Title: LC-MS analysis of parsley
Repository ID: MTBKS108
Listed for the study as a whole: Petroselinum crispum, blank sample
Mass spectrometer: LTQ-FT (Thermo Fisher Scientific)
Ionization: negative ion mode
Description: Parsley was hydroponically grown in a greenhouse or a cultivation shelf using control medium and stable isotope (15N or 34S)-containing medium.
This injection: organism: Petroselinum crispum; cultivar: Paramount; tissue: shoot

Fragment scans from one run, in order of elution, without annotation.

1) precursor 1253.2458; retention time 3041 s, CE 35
647.5284  398
928.1929  1000
989.2285  352
1193.5231  290
1207.5969  608

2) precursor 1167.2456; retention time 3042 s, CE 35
473.2539  30
563.4004  52
604.6591  124
605.3018  1000
648.8483  72
1006.9988  153
1033.1315  30

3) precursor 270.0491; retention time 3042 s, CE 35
117.0112  105
149.0052  218
151.0171  126
159.1091  98
161.0155  37
169.1367  115
180.0939  51
181.1493  181
182.0847  57
183.0663  225
196.0677  97
197.1286  270
198.0781  59
199.1272  51
201.0265  207
203.0956  31
210.1255  33
224.0731  199
225.1168  1000
226.1094  178
227.0619  272
228.1115  40
241.1040  52

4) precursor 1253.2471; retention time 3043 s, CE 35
1189.2683  1000
1209.6088  413
1234.7166  701

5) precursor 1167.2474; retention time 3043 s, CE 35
473.2866  81
605.1222  1000
648.6260  34
1006.9072  99
1123.5243  61

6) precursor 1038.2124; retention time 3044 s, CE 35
431.0067  35
473.1545  1000
474.1705  860
475.0917  903
476.2713  296
545.2146  43
563.4784  46
564.2639  34
893.2321  43
949.5967  69
975.1348  41
992.1537  40
992.9175  67
993.7306  142
1018.9695  79
1020.5077  37

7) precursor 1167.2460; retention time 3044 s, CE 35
473.3048  66
604.4709  57
605.1493  1000
1119.1250  30
1122.8579  46
1130.3746  30

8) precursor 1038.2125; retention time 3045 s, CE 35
459.4424  38
473.1635  692
474.2066  1000
475.3087  624
476.1834  206
491.4683  72
519.8082  55
563.2269  69
815.2394  45
914.6852  34
948.4913  63
951.4813  38
992.6531  32
993.5006  141
1020.4540  32

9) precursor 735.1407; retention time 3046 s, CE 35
241.2959  46
354.9204  51
499.5018  207
515.5625  44
559.4365  1000
560.3098  55
563.1514  154
569.4551  46
573.5649  36
577.0880  33
577.7835  105
589.3427  137
591.1230  62
606.7134  49
614.4410  99
645.4937  42
648.2441  115
673.1326  42
674.4026  43
675.3909  91
690.2321  48
691.2532  78
699.4189  78
717.3184  386
718.3583  52

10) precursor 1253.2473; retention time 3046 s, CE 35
648.2253  465
1073.4863  619
1236.4091  1000

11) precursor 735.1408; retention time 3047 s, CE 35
269.0956  41
373.2333  50
399.3773  120
416.3439  96
427.0981  38
488.9793  59
531.2050  41
542.1609  44
543.2319  59
546.1019  125
559.4399  1000
560.2147  57
563.3696  170
564.4993  59
567.2527  59
571.5102  38
588.7868  52
591.2930  39
605.2939  48
612.3001  48
645.3870  74
648.2175  41
657.4252  45
675.4848  104
676.6380  44
691.2929  233
699.4928  56
705.3248  111
717.2797  461
718.1646  117
721.1789  48

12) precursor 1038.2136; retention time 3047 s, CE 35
413.0441  43
415.3041  31
432.1300  40
434.1979  64
473.2143  770
474.1234  1000
475.2077  828
476.3954  226
491.4822  60
545.2065  54
563.2566  57
697.3663  34
842.3801  32
861.5443  123
866.7379  31
875.8114  38
903.2958  40
939.4758  76
950.3956  50
975.5039  42
993.3342  90
994.7488  43
1005.0144  100
1019.2734  49
1020.3964  124

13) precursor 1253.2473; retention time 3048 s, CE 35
451.4342  400
467.2969  541
603.5070  455
605.0038  909
606.2164  242
646.6055  571
667.3792  242
984.7869  295
1079.1270  257
1102.7546  439
1193.9573  1000
1206.7191  504
1235.3994  637
1236.2964  642

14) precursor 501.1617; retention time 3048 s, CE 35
399.1044  1000
417.2077  56

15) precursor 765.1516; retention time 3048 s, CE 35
268.8401  69
271.1158  78
275.0941  59
299.9571  54
323.0087  55
371.2249  87
418.3327  123
476.3781  54
487.4263  75
495.5289  118
545.3171  62
545.9683  112
547.1226  194
560.9571  80
563.7835  174
564.6262  107
565.2596  142
584.4271  63
585.2961  150
592.8925  51
601.2420  137
602.3223  52
604.4747  68
615.1625  152
618.3539  78
619.2873  52
636.3105  125
645.3702  104
677.2602  204
678.1119  1000
703.4296  166
704.4730  76
705.6255  103
722.3493  141
747.3900  419
748.2636  466

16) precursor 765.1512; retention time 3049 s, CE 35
617.1661  160
635.2346  45
677.0392  1000
720.6023  36

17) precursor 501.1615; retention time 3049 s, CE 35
399.1070  1000
417.2122  64

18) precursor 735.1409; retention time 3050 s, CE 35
272.2206  55
273.1809  50
336.9794  67
397.2049  50
400.4640  77
417.0605  75
439.0848  100
488.3266  73
501.3520  190
520.3602  56
540.8964  52
544.0574  45
559.0710  599
560.3132  195
563.3491  71
569.6393  88
572.4204  107
612.3241  61
616.2795  61
624.3982  57
626.8533  79
627.8737  82
642.4569  46
645.3126  148
653.1431  47
673.2386  70
674.9386  86
675.6249  63
691.3575  407
692.0674  242
694.3490  155
699.3427  60
700.1589  55
705.5428  327
717.3370  1000
718.4884  200

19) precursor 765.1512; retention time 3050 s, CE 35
343.3069  55
495.4274  38
547.2274  69
548.3462  81
564.1688  41
589.3374  33
590.3920  36
591.6343  39
602.3820  82
618.0383  77
620.5508  49
639.5522  48
672.4518  33
677.0506  57
678.1151  1000
687.1834  57
705.4061  54
721.5887  94
722.2374  152
723.5399  104
747.3934  180
748.1439  84

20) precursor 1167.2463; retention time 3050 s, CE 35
563.0198  150
605.1577  1000
606.3186  827
650.0361  479
765.2067  153
774.3204  437
1038.8086  84
1080.3380  67
1108.2776  322
1123.9427  233
1136.5540  72
1150.4653  110

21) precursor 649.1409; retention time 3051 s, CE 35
473.3475  75
586.9980  89
588.2241  452
589.2911  826
605.4445  136
606.2780  519
607.2925  1000
630.3598  77
631.2960  70

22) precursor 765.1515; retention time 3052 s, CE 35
617.2258  181
635.2128  51
677.0667  1000

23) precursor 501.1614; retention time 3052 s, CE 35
399.1542  1000
417.0721  65

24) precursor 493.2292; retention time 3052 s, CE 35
447.2271  1000
475.2196  62

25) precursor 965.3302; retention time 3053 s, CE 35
473.2328  521
551.5251  115
562.7761  201
563.5261  115
583.0342  578
605.2175  193
629.4521  516
767.3287  537
773.2187  536
789.2254  272
803.5242  539
875.2496  832
905.4326  1000
919.3464  283
921.1713  712
921.8660  641
923.3097  164
946.7583  258
947.7200  267
948.3956  415

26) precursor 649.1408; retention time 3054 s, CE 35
473.3876  58
587.1550  82
588.1898  312
589.2015  834
605.2906  80
606.2313  393
607.1993  1000
630.2909  60
631.4241  159

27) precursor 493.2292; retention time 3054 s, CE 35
447.2715  1000

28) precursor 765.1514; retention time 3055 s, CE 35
617.2362  160
635.2199  51
677.0961  1000
720.5411  38

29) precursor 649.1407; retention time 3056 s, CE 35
299.1595  31
472.2182  56
473.1921  76
587.2602  101
588.2425  640
589.1693  935
605.1952  144
606.1896  646
607.1779  1000
613.3173  30
630.2698  116
631.3137  185

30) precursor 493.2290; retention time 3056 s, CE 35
313.1176  32
447.2880  1000
475.3992  39

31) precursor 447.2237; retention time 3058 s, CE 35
160.9743  138
315.2848  1000

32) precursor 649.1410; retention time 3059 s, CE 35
268.9417  94
275.0525  53
417.2195  185
460.3482  89
464.4911  71
470.2376  76
471.1417  65
473.3450  644
474.3854  308
487.1849  283
500.2341  69
505.3533  59
506.2421  93
517.2086  178
518.1867  81
524.0582  56
524.6913  51
546.3071  74
554.3032  102
564.3867  123
569.5414  58
571.1930  123
576.4026  102
587.4626  301
588.1636  228
589.1913  559
590.2543  942
605.5290  111
606.2051  246
607.4056  267
608.2704  804
613.5677  137
614.2757  208
628.8271  104
631.2934  1000
632.3279  850

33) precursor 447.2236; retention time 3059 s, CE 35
160.9910  184
315.2218  1000

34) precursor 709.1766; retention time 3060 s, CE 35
545.1912  1000
563.2920  124

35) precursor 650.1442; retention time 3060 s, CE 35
350.4085  55
356.2281  58
417.2267  134
452.4742  64
455.0577  83
468.2523  50
471.3454  50
473.2465  675
487.5417  148
503.1927  48
508.3057  48
525.2162  123
530.2813  74
548.2420  104
563.6992  117
569.4692  166
571.4826  56
575.3058  57
576.3115  97
577.4106  49
587.3751  213
588.4589  439
589.2986  305
590.1646  674
590.7755  77
605.1912  199
607.2121  546
608.2911  790
613.2845  149
614.3127  74
617.1437  114
619.5150  50
627.7606  204
631.2479  1000
632.3182  413
636.1863  55

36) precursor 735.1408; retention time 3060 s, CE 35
559.3724  85
605.3641  30
647.1967  1000
649.1388  62
673.2731  108
690.6733  239
691.4196  558
716.2440  91
717.3184  40

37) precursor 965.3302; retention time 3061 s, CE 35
399.0795  257
535.8427  264
563.3068  439
575.2798  182
587.2337  569
593.1910  688
673.0887  284
739.0757  387
755.1281  196
785.4098  688
789.3969  183
827.4999  238
845.0304  138
867.1190  306
869.6691  325
874.6514  357
903.6641  199
921.6194  139
933.0223  646
946.4335  328
947.3831  1000

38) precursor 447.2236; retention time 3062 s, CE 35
160.9671  179
315.1792  1000

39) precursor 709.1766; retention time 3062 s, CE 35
545.1975  1000
563.2285  123

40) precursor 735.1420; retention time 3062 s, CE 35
399.1657  47
558.3795  40
559.3708  53
587.2339  55
610.9826  39
647.2540  986
648.6426  32
649.3293  47
673.1906  152
674.1895  39
690.4295  280
691.2481  1000
691.8605  36
704.3648  59
716.2844  52
717.2081  74
